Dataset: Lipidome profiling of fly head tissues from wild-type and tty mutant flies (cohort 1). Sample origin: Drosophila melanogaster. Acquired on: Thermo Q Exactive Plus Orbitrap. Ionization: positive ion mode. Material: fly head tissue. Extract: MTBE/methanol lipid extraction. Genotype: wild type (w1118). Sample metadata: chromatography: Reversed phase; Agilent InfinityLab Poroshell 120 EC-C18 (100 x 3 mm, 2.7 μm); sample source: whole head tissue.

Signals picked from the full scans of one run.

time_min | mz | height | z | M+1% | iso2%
16.87 | 776.859 | 7.4e4 | - | - | -
16.87 | 759.574 | 7.0e4 | - | - | -
16.87 | 761.588 | 6.7e4 | - | - | -
16.87 | 771.648 | 5.8e4 | - | - | -
16.88 | 880.744 | 7.7e4 | - | - | -
16.89 | 395.367 | 3.4e5 | - | - | -
16.89 | 810.750 | 1.8e5 | - | - | -
16.89 | 671.574 | 7.1e5 | - | - | -
16.89 | 930.885 | 7.3e4 | - | - | -
16.90 | 694.650 | 2.1e5 | 1 | 65 | -
16.90 | 826.698 | 1.1e5 | - | - | -
16.91 | 810.754 | 1.9e5 | - | - | -
16.91 | 798.745 | 1.1e5 | - | - | -
16.91 | 851.710 | 9.3e4 | - | - | -
16.91 | 938.902 | 8.4e4 | - | - | -
16.91 | 622.650 | 8.3e4 | - | - | -
16.92 | 663.598 | 3.1e5 | - | - | -
16.92 | 943.852 | 8.5e4 | - | - | -
16.92 | 784.585 | 7.9e4 | - | - | -
16.92 | 425.362 | 7.1e4 | - | - | -
16.92 | 537.524 | 7.0e4 | - | - | -
16.92 | 899.746 | 6.2e4 | - | - | -
16.93 | 796.739 | 4.3e5 | - | - | -
16.93 | 501.408 | 1.1e5 | - | - | -
16.93 | 685.204 | 8.7e4 | - | - | -
16.93 | 753.680 | 7.8e4 | - | - | -
16.93 | 908.829 | 7.1e4 | - | - | -
16.93 | 380.280 | 6.7e4 | - | - | -
16.93 | 352.306 | 6.7e4 | - | - | -
16.93 | 598.939 | 6.3e4 | - | - | -
16.94 | 605.551 | 1.2e5 | - | - | -
16.94 | 366.264 | 9.8e4 | - | - | -
16.94 | 711.633 | 6.8e4 | - | - | -
16.94 | 382.316 | 6.1e4 | - | - | -
16.95 | 883.772 | 6.2e5 | 1 | 66 | -
16.95 | 706.650 | 3.8e5 | - | - | -
16.95 | 924.886 | 8.9e4 | - | - | -
16.95 | 685.579 | 8.4e4 | - | - | -
16.95 | 826.777 | 7.2e4 | - | - | -
16.95 | 580.539 | 6.6e4 | - | - | -
16.95 | 724.645 | 6.3e4 | - | - | -
16.95 | 828.714 | 1.6e5 | - | - | -
16.95 | 899.789 | 1.0e5 | - | - | -
16.95 | 516.427 | 7.6e4 | - | - | -
16.96 | 942.849 | 1.1e5 | - | - | -
16.97 | 577.498 | 8.7e4 | - | - | -
16.97 | 944.901 | 7.3e4 | - | - | -
16.97 | 911.794 | 6.6e4 | - | - | -
16.97 | 606.554 | 6.3e4 | - | - | -
16.97 | 777.861 | 5.8e4 | - | - | -
16.98 | 309.258 | 7.2e5 | 1 | 25 | -
16.98 | 579.535 | 1.0e5 | - | - | -
17.01 | 974.911 | 5.7e5 | 1 | 66 | -
17.01 | 886.822 | 4.5e5 | 1 | 76 | 19
17.01 | 909.788 | 2.6e5 | - | - | -
17.01 | 515.424 | 1.7e5 | - | - | -
17.01 | 690.618 | 1.2e5 | 1 | 66 | -
17.01 | 1000.927 | 7.9e4 | - | - | -
17.01 | 323.273 | 7.4e4 | - | - | -
17.02 | 988.927 | 4.9e5 | 1 | 68 | 19
17.02 | 800.682 | 8.1e4 | - | - | -
17.02 | 867.821 | 6.5e5 | 1 | 39 | 12
17.02 | 692.634 | 2.6e5 | 1 | 53 | -
17.02 | 740.523 | 1.4e5 | - | - | -
17.02 | 714.507 | 6.5e4 | - | - | -
17.02 | 732.590 | 6.1e4 | - | - | -
17.02 | 765.578 | 5.8e4 | - | - | -
17.03 | 707.653 | 2.4e5 | - | - | -
17.03 | 839.789 | 9.4e4 | - | - | -
17.03 | 600.507 | 6.5e4 | - | - | -
17.03 | 549.471 | 6.1e4 | - | - | -
17.04 | 444.405 | 7.1e4 | - | - | -
17.05 | 384.370 | 3.8e5 | - | - | -
17.05 | 910.791 | 1.6e5 | - | - | -
17.05 | 1001.930 | 7.6e4 | - | - | -
17.06 | 654.619 | 2.2e5 | - | - | -
17.07 | 637.592 | 1.1e5 | 1 | 48 | -
17.08 | 976.926 | 3.0e5 | - | - | -
17.08 | 912.837 | 8.1e4 | - | - | -
17.08 | 385.374 | 7.0e4 | - | - | -
17.08 | 852.713 | 7.9e4 | - | - | -
17.08 | 978.933 | 7.4e4 | - | - | -
17.09 | 897.788 | 2.1e5 | 1 | 71 | -
17.09 | 874.822 | 9.8e4 | 1 | 72 | -
17.10 | 655.622 | 1.0e5 | - | - | -
17.10 | 636.665 | 7.7e4 | 1 | 41 | -
17.10 | 663.454 | 7.0e4 | - | - | -
17.13 | 683.644 | 2.6e5 | - | - | -
17.13 | 920.900 | 7.1e4 | - | - | -
17.14 | 686.593 | 5.1e5 | - | - | -
17.14 | 956.864 | 2.0e5 | - | - | -
17.14 | 312.277 | 9.1e4 | - | - | -
17.14 | 662.681 | 9.7e4 | 1 | 51 | -
17.14 | 841.763 | 6.7e4 | - | - | -
17.15 | 325.289 | 1.4e5 | - | - | -
17.18 | 311.273 | 3.2e5 | - | - | -
17.18 | 838.813 | 2.0e5 | 1 | 29 | -
17.18 | 921.904 | 7.3e4 | - | - | -
17.19 | 796.739 | 2.7e5 | - | - | -
17.19 | 313.289 | 2.0e5 | - | - | -
17.19 | 957.868 | 1.5e5 | - | - | -
17.19 | 799.679 | 1.2e5 | - | - | -
17.20 | 708.666 | 2.6e5 | 1 | 69 | 20
17.20 | 827.710 | 2.4e5 | - | - | -
17.20 | 409.383 | 1.6e5 | - | - | -
17.20 | 880.744 | 8.5e4 | - | - | -
17.20 | 839.788 | 6.3e4 | - | - | -
17.20 | 906.885 | 6.2e4 | - | - | -
17.21 | 668.635 | 3.5e5 | 1 | 60 | -
17.21 | 855.742 | 2.5e5 | 1 | 70 | 27
17.21 | 867.778 | 1.5e5 | 1 | 53 | -
17.21 | 687.596 | 1.4e5 | - | - | -
17.21 | 923.804 | 6.2e4 | 1 | 69 | -
17.21 | 825.773 | 1.7e5 | - | - | -
17.21 | 565.556 | 9.1e4 | - | - | -
17.21 | 688.697 | 7.2e4 | - | - | -
17.22 | 851.711 | 1.2e5 | - | - | -
17.22 | 946.915 | 9.6e4 | - | - | -
17.22 | 841.726 | 6.5e4 | 1 | 68 | -
17.22 | 410.386 | 6.1e4 | - | - | -
17.23 | 853.726 | 3.8e5 | 1 | 58 | -
17.23 | 591.571 | 1.1e5 | 1 | 45 | -
17.23 | 932.900 | 1.1e5 | 1 | 75 | -
17.23 | 1032.956 | 6.8e4 | - | - | -
17.24 | 304.248 | 2.0e5 | - | - | -
17.24 | 563.540 | 7.0e4 | - | - | -
17.25 | 944.864 | 4.3e5 | 1 | 68 | -
17.25 | 818.905 | 9.5e4 | - | - | -
17.25 | 826.777 | 7.2e4 | - | - | -
17.25 | 314.292 | 6.5e4 | - | - | -
17.26 | 658.652 | 1.3e5 | 1 | 58 | -
17.26 | 1031.952 | 9.9e4 | - | - | -
17.26 | 947.920 | 8.8e4 | - | - | -
17.26 | 894.796 | 8.8e4 | - | - | -
17.26 | 386.378 | 8.3e4 | - | - | -
17.26 | 687.678 | 7.7e4 | - | - | -
17.27 | 678.688 | 3.9e5 | - | - | -
17.27 | 890.845 | 3.0e5 | - | - | -
17.27 | 746.570 | 1.1e5 | - | - | -
17.27 | 845.796 | 7.3e4 | - | - | -
17.27 | 369.126 | 6.2e4 | - | - | -
17.27 | 650.681 | 1.1e5 | 1 | 36 | -
17.27 | 673.666 | 6.5e4 | - | - | -
17.30 | 1026.996 | 1.5e5 | 1 | 85 | -
17.30 | 992.950 | 7.6e4 | - | - | -
17.33 | 703.709 | 4.6e5 | 1 | 54 | 16
17.33 | 699.605 | 1.4e5 | 1 | 47 | -
17.33 | 371.367 | 9.8e4 | - | - | -
17.33 | 689.694 | 9.1e4 | - | - | -
17.33 | 972.932 | 8.5e4 | - | - | -
17.33 | 913.811 | 8.2e4 | - | - | -
17.33 | 994.903 | 6.6e4 | - | - | -
17.33 | 722.681 | 6.5e4 | - | - | -
17.33 | 958.917 | 6.1e4 | - | - | -
17.33 | 530.443 | 5.8e4 | - | - | -
17.34 | 911.804 | 2.9e5 | - | - | -
17.34 | 990.943 | 2.8e5 | 1 | 58 | -
17.34 | 977.930 | 2.3e5 | - | - | -
17.34 | 914.854 | 2.2e5 | 1 | 70 | -
17.34 | 893.793 | 1.2e5 | - | - | -
17.34 | 677.623 | 9.2e4 | - | - | -
17.34 | 839.790 | 7.0e4 | - | - | -
17.34 | 1002.943 | 8.1e4 | 1 | 101 | -
17.34 | 1029.003 | 5.9e4 | - | - | -
17.35 | 1016.958 | 7.5e4 | - | - | -
17.36 | 912.807 | 1.6e5 | - | - | -
17.38 | 796.739 | 1.8e5 | - | - | -
17.38 | 993.900 | 8.2e4 | - | - | -
17.38 | 1017.962 | 6.1e4 | - | - | -
17.39 | 959.883 | 4.3e5 | - | - | -
17.39 | 877.841 | 1.1e5 | - | - | -
17.39 | 937.819 | 1.0e5 | 1 | 71 | -
17.40 | 881.757 | 3.4e5 | - | - | -
17.40 | 788.544 | 8.5e4 | - | - | -
17.40 | 707.653 | 7.2e4 | - | - | -
17.41 | 958.880 | 5.9e5 | - | - | -
17.41 | 810.754 | 8.3e4 | - | - | -
17.41 | 896.855 | 7.4e4 | - | - | -
17.44 | 895.852 | 1.6e5 | - | - | -
17.46 | 985.899 | 1.3e5 | - | - | -
17.47 | 706.650 | 1.1e5 | - | - | -
17.49 | 922.871 | 2.4e5 | - | - | -
17.49 | 301.289 | 8.0e4 | - | - | -
17.50 | 984.896 | 2.1e5 | - | - | -
17.50 | 685.660 | 1.1e5 | - | - | -
17.51 | 664.697 | 6.6e4 | 1 | 56 | -
17.52 | 711.685 | 1.3e5 | 1 | 23 | -
17.52 | 667.631 | 1.1e5 | - | - | -
17.52 | 923.875 | 5.9e4 | - | - | -
17.53 | 687.605 | 6.8e5 | 1 | 50 | 14
17.53 | 869.793 | 7.3e4 | 1 | 62 | -
17.53 | 315.305 | 7.7e4 | - | - | -
17.54 | 947.883 | 5.0e5 | - | - | -
17.54 | 810.755 | 6.3e4 | - | - | -
17.54 | 312.253 | 6.0e4 | - | - | -
17.54 | 902.853 | 5.8e4 | - | - | -
17.55 | 683.574 | 8.9e4 | - | - | -
17.56 | 710.681 | 2.0e5 | - | - | -
17.56 | 591.571 | 8.0e4 | - | - | -
17.59 | 1127.062 | 6.3e5 | 1 | 82 | 36
17.59 | 690.712 | 7.0e4 | - | - | -
17.63 | 895.809 | 1.5e5 | 1 | 62 | -
17.64 | 725.700 | 1.6e5 | - | - | -
17.68 | 430.259 | 7.0e5 | 1 | 25 | -
17.68 | 492.405 | 6.1e5 | 1 | 35 | -
17.68 | 434.311 | 6.0e5 | 1 | 20 | -
17.68 | 478.389 | 5.4e5 | 1 | 32 | -
17.68 | 458.421 | 4.7e5 | - | - | -
17.68 | 500.371 | 4.7e5 | - | - | -
17.68 | 444.275 | 4.7e5 | - | - | -
17.68 | 520.437 | 4.5e5 | - | - | -
17.68 | 908.865 | 4.3e5 | 1 | 81 | 23
17.68 | 432.886 | 4.2e5 | 1 | 10 | -
17.68 | 399.251 | 4.1e5 | 1 | 19 | -
17.68 | 360.181 | 4.0e5 | - | - | -
17.68 | 506.421 | 3.8e5 | 1 | 35 | -
17.68 | 315.123 | 3.6e5 | - | - | -
17.68 | 420.319 | 3.3e5 | 1 | 10 | -
17.68 | 724.697 | 2.9e5 | - | - | -
17.68 | 666.618 | 2.7e5 | - | - | -
17.68 | 364.233 | 2.7e5 | - | - | -
17.68 | 388.342 | 2.6e5 | 1 | 22 | -
17.68 | 972.896 | 2.1e5 | 1 | 76 | -
17.68 | 329.005 | 1.9e5 | - | - | -
17.68 | 432.332 | 1.7e5 | - | - | -
17.68 | 359.316 | 1.7e5 | - | - | -
17.68 | 416.243 | 1.7e5 | - | - | -
17.68 | 327.008 | 1.7e5 | - | - | -
17.68 | 368.264 | 1.7e5 | - | - | -
17.68 | 307.248 | 1.3e5 | - | - | -
17.68 | 318.191 | 1.3e5 | - | - | -
17.68 | 403.232 | 1.2e5 | - | - | -
17.68 | 450.277 | 1.0e5 | - | - | -
17.68 | 878.854 | 1.0e5 | 1 | 63 | -
17.68 | 306.264 | 9.9e4 | - | - | -
17.68 | 464.373 | 9.7e4 | - | - | -
17.68 | 860.952 | 9.6e4 | 1 | 69 | -
17.68 | 678.713 | 8.5e4 | - | - | -
17.68 | 326.254 | 8.2e4 | - | - | -
17.68 | 679.639 | 8.2e4 | - | - | -
17.68 | 622.976 | 8.2e4 | - | - | -
17.68 | 490.338 | 8.1e4 | - | - | -
17.68 | 354.285 | 7.0e4 | - | - | -
17.68 | 833.242 | 6.9e4 | - | - | -
17.68 | 393.291 | 6.9e4 | - | - | -
17.68 | 921.825 | 6.9e4 | 1 | 74 | -
17.68 | 834.239 | 6.6e4 | - | - | -
17.68 | 482.405 | 6.6e4 | - | - | -
17.68 | 760.220 | 6.5e4 | - | - | -
17.68 | 310.201 | 6.2e4 | - | - | -
17.68 | 324.275 | 6.2e4 | - | - | -
17.68 | 974.948 | 5.9e4 | 1 | 70 | -
17.68 | 392.374 | 5.9e4 | - | - | -
17.68 | 396.332 | 5.8e4 | - | - | -
17.72 | 963.913 | 8.9e4 | - | - | -
17.72 | 1004.959 | 5.8e4 | 1 | 60 | -
17.75 | 939.836 | 1.2e5 | 1 | 69 | -
17.76 | 383.359 | 6.5e4 | - | - | -
17.77 | 684.666 | 2.5e5 | 1 | 58 | -
17.78 | 385.383 | 3.5e5 | 1 | 37 | -
17.78 | 667.639 | 8.7e4 | 1 | 52 | -
17.78 | 986.912 | 4.0e5 | 1 | 70 | 29
17.78 | 689.621 | 1.1e5 | 1 | 49 | -
17.78 | 904.868 | 6.8e4 | 1 | 81 | -
17.79 | 965.851 | 8.9e4 | 1 | 62 | 27
17.87 | 1012.928 | 1.3e5 | 1 | 73 | 32
17.91 | 399.399 | 2.5e5 | - | - | -
17.95 | 948.896 | 2.2e5 | 1 | 66 | -
17.95 | 698.682 | 1.8e5 | 1 | 60 | -
17.95 | 703.637 | 1.0e5 | 1 | 53 | -
17.95 | 681.655 | 6.5e4 | - | - | -
17.96 | 400.402 | 8.7e4 | - | - | -
17.98 | 897.825 | 6.3e4 | - | - | -
17.99 | 892.870 | 4.5e5 | 1 | 60 | 23
18.00 | 692.728 | 5.8e4 | 1 | 44 | -
18.01 | 974.912 | 1.5e5 | 1 | 70 | -
18.01 | 1193.110 | 8.5e4 | 1 | 109 | -
18.02 | 1000.928 | 6.4e4 | 1 | 56 | -
18.04 | 918.885 | 5.9e5 | 1 | 68 | 22
18.05 | 923.841 | 8.5e4 | 1 | 66 | 23
18.11 | 937.900 | 6.2e4 | - | - | -
18.16 | 944.901 | 8.2e4 | 1 | 82 | -
18.21 | 988.927 | 3.1e5 | 1 | 74 | 26
18.22 | 962.912 | 2.9e5 | 1 | 73 | 23
18.25 | 1014.943 | 2.4e5 | 1 | 71 | 29
18.26 | 750.807 | 6.7e4 | 1 | 56 | -
18.43 | 741.783 | 6.4e4 | 1 | 50 | -
18.44 | 976.928 | 6.5e4 | - | - | -
18.46 | 736.827 | 1.7e5 | 1 | 58 | 17
18.50 | 920.901 | 2.3e5 | 1 | 67 | 14
18.50 | 947.920 | 1.4e5 | 1 | 34 | -
18.50 | 1002.944 | 6.1e4 | - | - | -
18.54 | 946.917 | 1.9e5 | - | - | -
18.63 | 687.738 | 7.6e4 | - | - | -
18.71 | 990.943 | 9.0e4 | 1 | 65 | 25
18.71 | 1016.959 | 8.4e4 | - | - | -
18.81 | 1017.963 | 6.2e4 | 1 | 37 | -
18.93 | 775.810 | 1.3e5 | 1 | 31 | -
18.93 | 503.556 | 6.8e4 | 1 | 40 | -
18.97 | 834.901 | 5.9e4 | - | - | -
18.98 | 774.807 | 2.3e5 | - | - | -
19.03 | 800.823 | 1.5e5 | 1 | 55 | 13
19.52 | 406.280 | 6.3e5 | 1 | 19 | -
19.52 | 802.838 | 6.0e5 | 1 | 52 | 18
19.52 | 430.889 | 5.1e5 | - | - | -
19.52 | 392.288 | 3.9e5 | - | - | -
19.52 | 447.347 | 3.7e5 | - | - | -
19.52 | 370.202 | 3.7e5 | 1 | 23 | -
19.52 | 372.319 | 3.5e5 | 1 | 12 | -
19.52 | 332.149 | 3.1e5 | - | - | -
19.52 | 460.364 | 2.9e5 | 1 | 25 | -
19.52 | 428.892 | 2.6e5 | 1 | 10 | -
19.52 | 621.974 | 2.4e5 | - | - | -
19.52 | 548.504 | 2.4e5 | 1 | 31 | -
19.52 | 434.883 | 1.8e5 | - | - | -
19.52 | 388.212 | 1.7e5 | 1 | 29 | -
19.52 | 589.948 | 1.7e5 | 1 | 33 | -
19.52 | 531.587 | 1.3e5 | 1 | 34 | -
19.52 | 764.575 | 1.2e5 | - | - | -
19.52 | 447.915 | 1.2e5 | - | - | -
19.52 | 331.284 | 1.2e5 | 1 | 18 | -
19.52 | 503.555 | 1.1e5 | 1 | 35 | -
19.52 | 449.912 | 9.6e4 | - | - | -
19.52 | 436.342 | 9.0e4 | - | - | -
19.52 | 353.175 | 8.7e4 | - | - | -
19.52 | 382.316 | 8.7e4 | - | - | -
19.52 | 341.305 | 8.5e4 | - | - | -
19.52 | 776.823 | 8.4e4 | 1 | 70 | -
19.52 | 807.793 | 8.3e4 | - | - | -
19.52 | 425.363 | 8.2e4 | 1 | 33 | -
19.52 | 399.347 | 8.1e4 | - | - | -
19.52 | 750.559 | 7.9e4 | - | - | -
19.52 | 698.255 | 7.3e4 | - | - | -
19.52 | 361.185 | 7.3e4 | - | - | -
19.52 | 445.918 | 7.2e4 | - | - | -
19.52 | 646.011 | 7.2e4 | 1 | 37 | 53
19.52 | 487.359 | 7.1e4 | - | - | -
19.52 | 392.264 | 6.9e4 | - | - | -
19.52 | 420.296 | 6.8e4 | - | - | -
19.52 | 427.379 | 6.7e4 | - | - | -
19.52 | 316.126 | 6.5e4 | - | - | -
19.52 | 331.002 | 6.5e4 | - | - | -
19.52 | 327.078 | 6.4e4 | - | - | -
19.52 | 529.890 | 6.4e4 | - | - | -
19.52 | 438.379 | 6.2e4 | - | - | -
19.64 | 862.932 | 2.0e5 | 1 | 63 | 24
19.64 | 828.854 | 1.3e5 | - | - | -
19.64 | 501.375 | 1.1e5 | - | - | -
19.67 | 829.857 | 8.3e4 | - | - | -
20.20 | 531.587 | 8.3e4 | 1 | 41 | -
20.20 | 804.854 | 7.4e4 | 1 | 56 | -
20.21 | 559.618 | 7.5e4 | 1 | 39 | -
20.21 | 835.825 | 7.2e4 | 1 | 64 | 20
20.21 | 830.869 | 3.5e5 | 1 | 58 | 18
20.28 | 890.964 | 7.7e4 | 1 | 69 | -
20.40 | 856.885 | 1.3e5 | 1 | 64 | -
20.65 | 486.356 | 3.0e5 | - | - | -
20.65 | 650.006 | 1.6e5 | 1 | 38 | -
20.65 | 363.228 | 1.4e5 | - | - | -
20.65 | 501.375 | 1.3e5 | - | - | -
20.65 | 561.917 | 1.0e5 | - | - | -
20.65 | 384.296 | 8.5e4 | - | - | -
20.65 | 646.011 | 7.4e4 | 1 | 38 | -
20.69 | 597.937 | 5.1e5 | - | - | -
20.69 | 555.890 | 1.7e5 | 1 | 17 | -
20.70 | 535.884 | 1.8e5 | - | - | -
20.85 | 451.019 | 2.1e5 | - | - | -
20.85 | 322.186 | 6.1e4 | - | - | -
21.02 | 533.885 | 4.8e5 | - | - | -
21.02 | 858.901 | 2.7e5 | 1 | 63 | 22
21.02 | 591.948 | 2.1e5 | 1 | 19 | -
21.02 | 413.266 | 1.7e5 | - | - | -
21.02 | 416.374 | 1.1e5 | - | - | -
21.02 | 598.940 | 1.1e5 | - | - | -
21.02 | 559.618 | 9.3e4 | 1 | 44 | -
21.02 | 487.359 | 7.6e4 | - | - | -
21.02 | 750.559 | 7.4e4 | - | - | -
21.02 | 353.266 | 7.1e4 | - | - | -
21.02 | 832.885 | 6.2e4 | 1 | 59 | -
21.02 | 349.181 | 5.9e4 | - | - | -
21.46 | 365.136 | 4.5e5 | 1 | 23 | -
21.46 | 337.105 | 3.7e5 | - | - | -
21.46 | 393.297 | 2.6e5 | 1 | 20 | -
21.46 | 743.419 | 2.5e5 | 1 | 44 | -
21.46 | 331.209 | 1.6e5 | - | - | -
21.46 | 360.324 | 1.6e5 | 1 | 20 | -
21.46 | 441.298 | 1.6e5 | - | - | -
21.46 | 593.907 | 1.1e5 | - | - | -
21.46 | 375.157 | 1.1e5 | - | - | -
21.46 | 321.240 | 9.7e4 | 1 | 18 | -
21.46 | 376.342 | 9.6e4 | - | - | -
21.46 | 531.890 | 9.5e4 | - | - | -
21.46 | 452.870 | 9.1e4 | - | - | -
21.46 | 725.351 | 7.9e4 | - | - | -
21.46 | 309.204 | 7.3e4 | - | - | -
21.46 | 381.298 | 7.1e4 | 1 | 26 | -
21.46 | 537.916 | 6.9e4 | - | - | -
21.46 | 313.235 | 6.7e4 | - | - | -
21.46 | 454.867 | 6.6e4 | - | - | -
21.46 | 465.208 | 6.4e4 | - | - | -
